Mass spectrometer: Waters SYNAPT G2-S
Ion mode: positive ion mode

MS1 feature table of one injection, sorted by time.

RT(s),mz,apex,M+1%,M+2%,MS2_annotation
317,203.0635,4.1e3,-,-,
317,191.9405,3.1e3,-,-,
317,613.3383,2.5e3,21,-,
321,436.2145,1.2e4,-,-,
321,177.1125,2.8e3,-,-,
321,210.1166,2.6e3,-,-,
329,195.9124,8.6e3,-,-,
342,233.0785,5.1e3,-,-,
349,450.7442,7.6e4,-,-,
349,613.3353,2.8e3,-,-,
362,472.2552,9.3e4,-,-,
365,494.2683,2.7e5,-,-,
365,405.2083,7.5e3,37,-,
365,745.4178,3.6e3,-,-,
365,701.3895,3.4e3,-,-,
365,657.3638,2.8e3,-,-,
365,787.4264,2.3e3,-,-,
370,133.0862,4.5e3,-,-,
370,177.1123,3.4e3,-,-,
370,221.1385,2.9e3,-,-,
370,232.1293,2.8e3,-,-,
370,789.4424,2.7e3,-,-,
370,254.1422,2.6e3,-,-,
370,276.1555,2.4e3,-,-,
374,527.3028,2.8e4,-,-,
374,449.2351,7.2e3,49,-,
374,367.1944,2.4e3,-,-,
378,496.2724,1.2e4,-,-,
378,478.2613,9.7e3,-,-,
378,554.2734,7.6e3,-,-,
386,756.5520,5.7e3,46,-,
386,186.1057,3.0e3,-,-,
391,828.5494,1.9e4,49,-,
391,804.5492,1.3e4,45,-,
391,780.5507,6.7e3,54,-,
391,738.5047,4.8e3,42,-,
391,762.5043,3.9e3,51,-,
391,788.5161,3.0e3,41,-,
391,778.5324,2.4e3,-,-,
395,560.2611,4.5e4,29,-,
395,806.5673,4.5e4,53,-,PC 38:6; C46H80NO8P [M+H]+
395,569.2091,2.1e4,-,-,
395,502.2580,1.3e4,-,-,
395,571.2145,6.5e3,-,-,
395,832.5827,6.2e3,54,26,
395,784.5757,5.0e3,27,-,
400,480.2765,5.0e5,26,-,
400,462.2659,2.5e5,26,-,
400,538.2789,2.1e5,28,10,
400,554.2448,5.7e4,-,-,
400,499.2899,3.5e4,-,-,
400,337.2522,3.0e4,25,-,
400,520.2682,2.4e4,30,-,
400,355.2626,1.5e4,27,-,
400,572.2164,1.4e4,-,-,
400,450.2663,1.3e4,32,-,
400,319.2415,9.2e3,-,-,
400,126.0221,9.0e3,-,-,
400,574.2141,6.2e3,-,-,
400,811.3887,5.8e3,125,-,
400,551.1973,5.8e3,-,-,
400,483.2778,5.6e3,-,-,
400,812.8897,5.3e3,-,-,
400,557.2500,3.3e3,-,-,
400,534.2487,3.3e3,-,-,
400,458.3615,2.7e3,-,-,
407,496.2712,1.0e5,28,-,C26H42NO6S+
407,536.2632,6.5e4,28,-,C26H43NO7S [M+Na]+
407,478.2606,3.8e4,28,-,
407,514.2814,2.7e4,-,-,
407,558.2454,2.2e4,28,-,
407,460.2502,1.9e4,32,-,
407,552.2293,1.9e4,-,-,
407,407.2029,8.4e3,25,-,
407,335.2364,6.8e3,-,-,
407,353.2471,5.0e3,-,-,
412,513.3166,6.2e3,-,-,
412,341.2468,4.5e3,-,-,
412,525.2819,2.5e3,-,-,
412,485.2869,2.5e3,-,-,
416,518.2528,1.5e4,29,-,
416,768.5522,3.7e3,-,-,
421,213.1462,2.0e4,-,-,
424,461.2889,2.6e4,-,-,
424,255.2103,2.9e3,-,-,
424,538.2462,2.6e3,-,-,
424,230.0960,2.5e3,-,-,
429,489.3197,4.2e4,27,-,
429,471.3087,2.2e4,32,-,
429,435.2882,1.1e4,-,-,
429,671.3370,1.0e4,-,-,
429,427.3203,7.3e3,-,-,
429,409.3088,3.8e3,-,-,
429,500.2847,3.4e3,-,-,
433,221.1149,9.3e4,-,-,
433,391.2083,5.7e4,23,-,
433,759.4263,4.4e4,-,-,
433,261.1095,3.5e4,15,-,
433,511.3016,3.0e4,33,-,
433,453.2987,8.3e3,28,-,
433,395.2398,5.0e3,-,-,
433,407.1818,3.3e3,-,-,
433,351.2151,2.9e3,-,-,
437,355.2626,2.2e5,22,-,
437,373.2731,1.5e5,-,-,
437,431.2759,1.3e5,-,-,
437,337.2520,4.7e4,23,-,
437,353.2470,1.7e4,-,-,
437,319.2414,1.4e4,29,-,
437,429.2599,1.1e4,-,-,
437,465.2842,1.1e4,16,-,
437,159.1171,9.2e3,-,-,
437,371.2574,8.7e3,32,-,
437,375.2133,8.4e3,24,-,
437,389.2673,7.9e3,-,-,
437,522.2830,7.8e3,-,-,
437,335.2359,5.6e3,-,-,
437,128.0622,5.3e3,-,-,
437,405.1869,5.0e3,-,-,
437,145.1016,4.1e3,-,-,
437,377.2289,4.1e3,-,-,
437,213.1635,3.6e3,-,-,
437,423.1973,2.8e3,-,-,
437,161.1327,2.6e3,-,-,
437,131.0856,2.6e3,-,-,
437,223.1481,2.5e3,-,-,
437,147.1167,2.5e3,-,-,
437,487.3018,2.5e3,-,-,
437,143.0853,2.5e3,-,-,
437,133.1014,2.4e3,-,-,
437,169.1013,2.3e3,-,-,
441,576.2341,3.9e3,-,-,
441,463.3023,3.5e3,-,-,
441,544.2672,3.1e3,-,-,
441,279.1097,2.3e3,56,-,
445,462.2660,4.1e5,25,-,
445,480.2763,1.5e5,26,9,
445,538.2789,9.7e4,27,10,
445,498.2868,4.5e4,30,9,
445,560.2608,3.7e4,29,10,
445,554.2452,3.3e4,30,-,
445,520.2685,1.5e4,34,-,
445,457.3291,1.3e4,33,-,
445,572.2164,1.3e4,32,47,
445,413.2655,8.9e3,28,-,
445,516.2973,8.8e3,31,-,
445,250.6104,7.8e3,33,-,
445,209.1325,7.0e3,-,-,
445,280.1101,7.0e3,33,-,
445,551.1978,6.4e3,-,-,
445,502.2575,6.2e3,42,-,
445,570.2154,6.0e3,41,-,
445,569.2102,5.6e3,-,-,
445,484.2477,5.3e3,-,-,
445,465.2658,5.1e3,-,-,
445,475.3392,4.8e3,-,-,
445,281.1729,4.8e3,-,-,
445,281.1080,4.2e3,28,-,
445,259.5966,3.9e3,-,-,
445,359.2189,3.9e3,-,-,
445,483.2765,3.4e3,-,-,
445,227.1427,3.3e3,-,-,
445,395.2543,3.1e3,-,-,
445,546.2795,3.1e3,-,-,
450,473.3241,7.7e4,29,-,
450,455.3140,6.2e4,-,-,
450,437.3035,3.4e4,-,-,
450,411.3241,2.2e4,-,-,
450,495.3056,2.1e4,28,-,
450,439.3185,1.6e4,32,-,
450,199.1482,6.6e3,-,-,
450,421.3081,5.6e3,-,-,
450,187.1482,5.3e3,-,-,
450,173.1324,5.3e3,-,-,
450,185.1322,5.2e3,-,-,
450,245.1533,5.1e3,-,-,
450,201.1640,4.5e3,-,-,
450,157.1010,4.3e3,-,-,
450,175.1481,3.9e3,-,-,
450,141.0703,3.9e3,-,-,
450,183.1170,3.5e3,-,-,
450,425.3038,3.4e3,-,-,
450,171.1169,3.4e3,-,-,
450,247.1338,3.4e3,-,-,
450,165.0699,2.7e3,-,-,
450,191.1430,2.7e3,-,-,
450,211.1477,2.5e3,-,-,
450,298.1745,2.4e3,-,-,
454,432.2347,1.3e4,-,-,
454,277.1404,7.1e3,-,-,
454,467.3138,5.8e3,-,-,
454,233.1534,3.6e3,-,-,
459,485.3247,1.2e4,-,-,
459,413.3041,7.6e3,-,-,
459,504.3381,3.4e3,-,-,
459,115.9645,3.4e3,-,-,
459,453.3344,3.4e3,-,-,
459,431.3134,2.7e3,-,-,
459,381.2603,2.3e3,-,-,
462,263.1290,7.4e4,-,-,
462,497.3207,9.5e3,34,-,
462,173.0798,2.5e3,-,-,
466,595.2832,3.4e3,37,-,
471,389.1927,1.4e4,20,-,
471,335.2197,3.8e3,-,-,
471,133.0640,2.9e3,-,-,
475,445.2939,4.2e4,-,-,
475,411.2891,2.0e4,-,-,
475,447.3090,1.3e4,-,-,
475,429.2989,1.3e4,-,-,
475,269.2269,1.2e4,-,-,
475,469.2919,9.8e3,-,-,
475,437.3044,8.4e3,-,-,
475,483.3085,7.5e3,-,-,
475,264.2683,4.5e3,-,-,
475,581.3070,2.7e3,-,-,
475,671.3379,2.7e3,-,-,
475,449.3255,2.6e3,-,-,
475,555.2910,2.5e3,-,-,
479,415.3201,3.7e3,-,-,
483,139.9882,7.5e3,-,-,
483,361.1619,3.8e3,-,-,
483,141.9837,3.1e3,-,-,
483,359.2196,3.0e3,21,-,
483,536.3335,2.8e3,-,-,
483,657.3579,2.7e3,-,-,
488,437.1925,2.8e4,27,-,
488,453.1662,1.6e4,-,-,
488,492.3069,8.7e3,-,-,
488,570.2811,8.3e3,27,-,
488,621.3002,4.3e3,36,-,
488,584.3269,4.2e3,-,-,
488,165.0482,4.0e3,-,-,
488,546.2815,4.0e3,-,-,
488,393.3101,3.7e3,-,-,
488,644.2871,3.5e3,-,-,
488,603.2910,2.4e3,-,-,
492,359.2579,1.3e5,-,-,C23H35O3+
492,345.1672,1.0e5,-,-,
492,343.2240,6.7e3,-,-,
492,285.2211,5.3e3,-,-,
492,100.9571,4.4e3,-,-,
495,566.3213,3.9e4,-,-,
495,564.3040,2.3e4,52,-,
495,361.2348,1.2e4,-,-,
495,441.3346,7.3e3,-,-,
495,540.3055,7.1e3,29,-,
495,476.2766,6.3e3,-,-,
495,423.3246,5.6e3,-,-,
495,303.2317,4.6e3,-,-,
495,385.2343,2.7e3,-,-,
500,516.3048,8.9e4,-,-,
500,464.2820,1.6e4,-,-,C26H42NO4S+
500,623.3148,1.5e4,29,6,
500,583.3224,1.2e4,-,-,
500,519.3258,1.2e4,-,-,
500,643.2837,1.1e4,-,-,
500,341.3049,7.6e3,27,-,
500,421.3089,5.7e3,-,-,
500,439.3195,4.9e3,-,-,
500,522.2845,4.2e3,-,-,
500,645.2962,3.6e3,25,-,
500,645.3304,3.4e3,45,-,
500,533.2820,3.1e3,-,-,
500,401.1923,2.9e3,-,-,
504,295.1013,2.1e5,-,-,
509,385.2734,1.7e6,24,-,
509,128.0622,4.8e3,-,-,
509,131.0858,3.6e3,-,-,
509,115.0546,3.3e3,-,-,
509,129.0694,3.0e3,-,-,
513,544.3388,4.8e6,-,-,LPC 20:4; C28H50NO7P [M+H]+
513,184.0737,1.4e6,4,1,
513,542.3204,6.6e5,25,-,
513,361.2735,5.5e5,22,-,
513,502.2916,4.9e5,-,-,
513,566.3200,3.4e5,27,-,
513,337.2733,8.3e4,-,-,
513,483.2468,4.3e4,23,-,
513,524.2735,3.8e4,-,-,
513,125.0000,3.2e4,-,-,
513,527.3312,2.8e4,-,-,
513,559.2965,1.3e4,-,-,
513,269.2265,1.2e4,-,-,
513,548.2955,1.2e4,-,-,
513,547.2850,1.1e4,-,-,
513,203.1796,8.9e3,-,-,
513,485.2852,4.2e3,-,-,
513,481.2299,3.6e3,-,-,
513,572.2952,3.2e3,-,-,
513,258.1101,3.2e3,-,-,
513,497.1581,3.0e3,-,-,
518,550.2882,4.9e4,-,-,
518,500.2729,1.6e4,-,-,
518,104.1072,1.5e4,-,-,
522,577.3901,3.7e4,-,-,
522,681.4163,4.7e3,-,-,
522,417.2575,3.6e3,-,-,
525,568.3354,3.8e5,27,-,
525,508.3377,1.6e5,26,-,
525,504.3061,1.2e5,33,-,
525,363.2884,1.0e5,-,-,
525,401.2862,6.8e4,-,-,
525,445.3121,6.4e4,-,-,
525,489.3380,5.7e4,-,-,
525,357.2603,5.1e4,-,-,
525,533.3637,4.7e4,-,-,
525,313.2345,2.6e4,-,-,
525,461.2836,1.2e4,32,-,
525,269.2087,7.4e3,-,-,
525,124.9647,2.9e3,-,-,
530,303.2316,1.1e5,-,-,
530,215.1796,2.2e4,-,-,
530,201.1639,5.0e3,-,-,
530,327.2322,4.6e3,-,-,
530,119.0858,4.0e3,-,-,
534,496.3386,1.4e6,24,4,LPC 16:0; C24H50NO7P [M+H]+
534,518.3201,2.1e5,25,-,C24H50NNaO7P+
534,313.2732,7.8e4,-,-,
534,478.3276,3.3e4,30,-,
534,534.2937,2.7e4,-,-,
534,526.3139,3.2e3,-,-,
539,530.3224,1.8e5,-,-,C27H49NO7P+
539,459.2473,2.4e4,-,-,
539,610.3304,4.5e3,-,-,
543,522.3545,3.7e6,27,4,LPC 18:1; C26H52NO7P [M+H]+
543,480.3075,8.4e5,-,-,LPE 18:1; C23H46NO7P [M+H]+
543,544.3361,3.8e5,25,-,C26H52NO7P [M+Na]+
543,339.2892,1.2e5,-,-,
543,504.3432,7.3e4,-,-,
543,502.2896,6.4e4,-,-,
543,560.3096,5.3e4,-,-,
543,413.8004,2.5e4,-,-,
543,636.3846,2.4e4,-,-,
543,104.1072,2.4e4,-,-,
543,426.8078,2.1e4,-,-,
543,301.2160,1.3e4,-,-,
543,240.0996,6.2e3,-,-,
543,588.3629,2.5e3,-,-,
548,285.2212,6.4e4,-,-,
548,782.5244,1.9e4,31,-,
548,591.3823,1.8e4,-,-,
548,133.0863,5.2e3,-,-,
548,613.3383,5.0e3,-,-,
548,745.4176,4.9e3,40,-,
548,177.1126,3.7e3,-,-,
552,580.3589,1.2e5,-,-,
552,738.5036,3.9e4,27,-,
552,538.3119,2.6e4,-,-,
552,445.2872,2.3e4,31,-,
552,676.4150,2.3e4,-,-,
552,441.2620,1.3e4,-,-,
552,397.2944,8.5e3,-,-,
552,715.5132,4.8e3,70,-,
552,634.3675,4.8e3,-,-,
552,349.2730,4.7e3,-,-,
552,662.3995,4.6e3,-,-,
555,510.3538,1.2e6,-,-,
555,594.3746,7.8e4,-,-,
555,771.4846,5.3e4,-,-,
555,606.3751,2.8e4,55,-,
555,616.3572,2.0e4,-,-,
555,794.5615,9.4e3,-,-,
555,596.3845,9.3e3,-,-,
555,762.4535,5.4e3,-,-,
555,749.5036,5.0e3,-,-,
560,621.3944,1.3e4,54,-,
560,632.3905,8.3e3,-,-,
560,660.4197,6.4e3,-,-,
560,742.5357,3.2e3,-,-,
560,783.9910,2.9e3,-,-,
564,782.5675,1.4e6,45,-,
564,764.5205,3.4e5,44,15,PE 38:6; C43H74NO8P [M+H]+
564,790.5359,7.6e4,48,17,
564,623.5015,5.0e4,42,13,
564,786.5024,3.8e4,47,29,
564,815.6977,2.5e4,50,14,
564,651.4088,2.0e4,72,-,
564,673.4211,1.7e4,44,-,
564,629.3945,1.5e4,72,-,
564,695.4345,1.2e4,-,-,
564,649.5169,1.1e4,51,-,
564,787.6659,1.1e4,51,15,
564,768.5495,1.1e4,37,-,
564,744.5509,1.0e4,42,-,
564,607.8838,9.2e3,-,-,
564,626.9165,8.8e3,70,-,
564,604.9039,8.6e3,-,-,
564,813.6819,7.6e3,54,-,
564,689.5574,7.3e3,39,-,
564,770.5654,7.2e3,-,-,
564,637.3826,6.9e3,-,-,
564,802.4770,6.6e3,60,29,
564,740.5187,6.1e3,40,-,
564,757.5529,6.0e3,-,-,
564,808.4842,4.1e3,55,-,
564,714.5056,3.4e3,-,-,
564,739.4594,3.1e3,-,-,
564,399.3469,2.4e3,-,-,
564,279.0931,2.3e3,-,-,
